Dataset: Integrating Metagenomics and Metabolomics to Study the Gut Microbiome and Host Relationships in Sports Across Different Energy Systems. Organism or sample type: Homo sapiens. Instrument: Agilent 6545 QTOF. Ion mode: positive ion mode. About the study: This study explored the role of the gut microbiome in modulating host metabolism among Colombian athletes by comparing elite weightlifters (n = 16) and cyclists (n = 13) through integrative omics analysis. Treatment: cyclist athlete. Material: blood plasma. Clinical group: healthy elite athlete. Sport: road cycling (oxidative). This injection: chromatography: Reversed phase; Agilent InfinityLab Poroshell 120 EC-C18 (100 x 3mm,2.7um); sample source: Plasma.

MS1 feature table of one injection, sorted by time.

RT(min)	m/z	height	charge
8.56	1063.297	2.7e3	-
8.56	165.070	2.6e3	-
8.56	1079.930	1.5e3	-
8.58	985.946	7.9e3	3
8.58	887.653	3.7e3	-
8.58	887.756	2.9e3	-
8.58	986.116	2.3e3	-
8.58	986.342	2.1e3	2
8.58	988.610	1.5e3	-
8.59	985.834	8.4e3	3
8.59	1093.808	6.6e3	-
8.59	971.719	5.5e3	3
8.59	1093.933	5.2e3	-
8.59	982.280	3.0e3	-
8.59	1093.616	2.7e3	-
8.59	1096.048	2.6e3	-
8.59	887.553	2.4e3	-
8.59	986.223	2.0e3	2
8.59	1096.300	2.0e3	-
8.59	1099.671	1.6e3	-
8.59	874.746	1.5e3	-
8.61	416.214	4.6e3	1
8.61	971.606	4.1e3	3
8.61	971.494	3.3e3	3
8.61	979.277	3.2e3	-
8.61	1093.237	3.2e3	-
8.61	1093.488	2.9e3	-
8.61	702.342	2.7e3	-
8.61	1080.674	2.6e3	-
8.61	1093.375	2.6e3	-
8.61	984.053	2.5e3	3
8.61	971.994	2.3e3	2
8.61	887.450	2.0e3	2
8.61	874.947	1.8e3	-
8.61	881.903	1.8e3	-
8.61	977.714	1.7e3	-
8.61	1093.853	1.6e3	-
8.61	944.478	1.3e3	1
8.61	983.940	1.3e3	-
8.63	881.754	9.2e3	2
8.63	882.352	5.7e3	-
8.63	1080.552	3.3e3	-
8.63	882.454	3.1e3	-
8.63	1083.802	3.1e3	-
8.63	985.603	2.9e3	-
8.63	1000.267	2.5e3	-
8.63	1088.801	2.5e3	2
8.63	982.390	2.2e3	-
8.63	882.104	2.2e3	-
8.63	1050.034	2.2e3	2
8.63	1080.426	1.8e3	2
8.63	887.246	1.8e3	-
8.63	985.381	1.8e3	3
8.63	1090.802	1.6e3	-
8.63	874.646	1.6e3	-
8.63	248.124	1.6e3	-
8.63	1084.299	1.6e3	-
8.63	1095.675	1.5e3	2
8.63	963.715	1.5e3	-
8.63	815.426	1.3e3	-
8.64	980.113	8.3e3	2
8.64	881.654	5.7e3	2
8.64	869.246	5.1e3	-
8.64	869.348	4.7e3	-
8.64	471.270	4.2e3	-
8.64	1088.927	4.2e3	2
8.64	1000.510	3.7e3	-
8.64	1092.544	3.5e3	-
8.64	980.449	3.2e3	-
8.64	887.345	2.9e3	2
8.64	982.500	2.8e3	1
8.64	985.491	2.8e3	-
8.64	984.257	2.8e3	1
8.64	1014.519	2.7e3	-
8.64	869.549	2.5e3	-
8.64	982.608	2.5e3	1
8.64	1014.396	2.5e3	-
8.64	968.047	2.4e3	3
8.64	968.159	2.4e3	3
8.64	1000.843	2.2e3	-
8.64	971.375	2.2e3	-
8.64	881.552	2.1e3	-
8.64	965.049	2.0e3	-
8.64	982.719	1.9e3	-
8.64	882.554	1.9e3	-
8.64	984.130	1.9e3	-
8.64	982.830	1.8e3	1
8.64	1081.056	1.7e3	-
8.64	574.283	1.6e3	-
8.64	1099.687	1.5e3	-
8.64	1021.773	1.4e3	-
8.64	1053.685	1.4e3	-
8.66	1092.928	8.6e3	-
8.66	965.160	7.2e3	2
8.66	869.048	6.0e3	-
8.66	1092.799	5.7e3	-
8.66	1085.555	5.5e3	-
8.66	868.948	5.0e3	2
8.66	1000.389	4.1e3	-
8.66	1092.672	4.1e3	-
8.66	1050.411	3.9e3	-
8.66	288.156	3.3e3	-
8.66	1000.627	3.3e3	-
8.66	971.483	3.0e3	-
8.66	1083.677	2.6e3	2
8.66	1050.286	2.5e3	-
8.66	1092.419	2.3e3	-
8.66	1088.678	2.2e3	2
8.66	983.996	2.1e3	2
8.66	869.649	2.1e3	-
8.66	1088.549	2.1e3	2
8.66	1014.275	2.0e3	2
8.66	1083.550	2.0e3	2
8.66	979.448	1.9e3	-
8.66	1014.642	1.9e3	-
8.66	643.790	1.7e3	-
8.66	1000.953	1.7e3	-
8.66	1088.428	1.7e3	-
8.66	978.052	1.6e3	-
8.66	984.165	1.5e3	3
8.66	963.609	1.5e3	-
8.67	633.256	9.0e3	1
8.67	966.163	7.8e3	-
8.67	585.271	6.4e3	1
8.67	869.146	5.5e3	-
8.67	954.718	3.2e3	-
8.67	967.935	2.4e3	3
8.67	1074.121	1.8e3	-
8.67	1091.300	1.8e3	-
8.67	1080.289	1.7e3	2
8.67	997.841	1.6e3	-
8.67	967.495	1.5e3	-
8.67	1090.922	1.4e3	-
8.67	966.332	1.3e3	-
8.69	1073.173	7.3e3	2
8.69	954.379	5.7e3	-
8.69	965.550	5.0e3	3
8.69	1074.049	4.9e3	-
8.69	954.597	3.7e3	-
8.69	106.086	3.4e3	-
8.69	1073.050	3.2e3	-
8.69	868.847	3.1e3	-
8.69	954.157	2.8e3	3
8.69	954.710	2.6e3	-
8.69	1050.158	2.4e3	2
8.69	1083.927	2.1e3	-
8.69	1000.727	1.9e3	-
8.69	994.281	1.7e3	-
8.71	1086.482	8.2e3	-
8.71	1073.924	7.1e3	-
8.71	954.267	5.1e3	-
8.71	355.264	4.9e3	-
8.71	1086.738	4.3e3	-
8.71	538.351	2.9e3	-
8.71	289.325	2.6e3	-
8.71	366.264	2.2e3	-
8.71	954.045	1.9e3	-
8.71	1073.356	1.9e3	2
8.71	1096.805	1.6e3	-
8.71	994.059	1.4e3	3
8.71	1093.114	1.4e3	-
8.72	288.322	6.8e3	-
8.72	953.935	1.5e3	-
8.72	1065.973	1.3e3	-
8.74	244.263	2.0e3	-
8.77	1089.935	2.6e3	-
8.77	1089.816	2.2e3	2
8.77	1089.676	1.8e3	2
8.77	1096.675	1.4e3	-
8.79	966.501	7.5e3	-
8.79	1087.364	4.7e3	-
8.79	1087.241	4.4e3	-
8.79	966.944	4.0e3	-
8.79	1094.179	1.8e3	-
8.79	1080.662	1.6e3	-
8.79	1078.293	1.6e3	-
8.79	967.281	1.3e3	-
8.81	1071.805	7.0e3	-
8.81	966.835	5.8e3	-
8.81	966.612	5.5e3	-
8.81	966.389	4.1e3	3
8.81	966.950	3.5e3	-
8.81	952.385	3.2e3	-
8.81	121.040	3.2e3	-
8.81	1071.356	2.7e3	-
8.81	1094.054	2.6e3	-
8.81	952.608	2.1e3	-
8.81	1087.868	2.1e3	-
8.81	967.054	2.1e3	-
8.81	1090.437	1.3e3	-
8.82	1071.680	9.6e3	-
8.82	1070.802	4.1e3	-
8.82	93.034	2.8e3	-
8.82	952.159	2.3e3	3
8.82	1070.678	1.3e3	-
8.84	1070.928	7.2e3	1
8.84	952.272	3.5e3	-
8.84	1071.239	3.1e3	-
8.84	1087.741	2.9e3	-
8.84	149.058	2.1e3	-
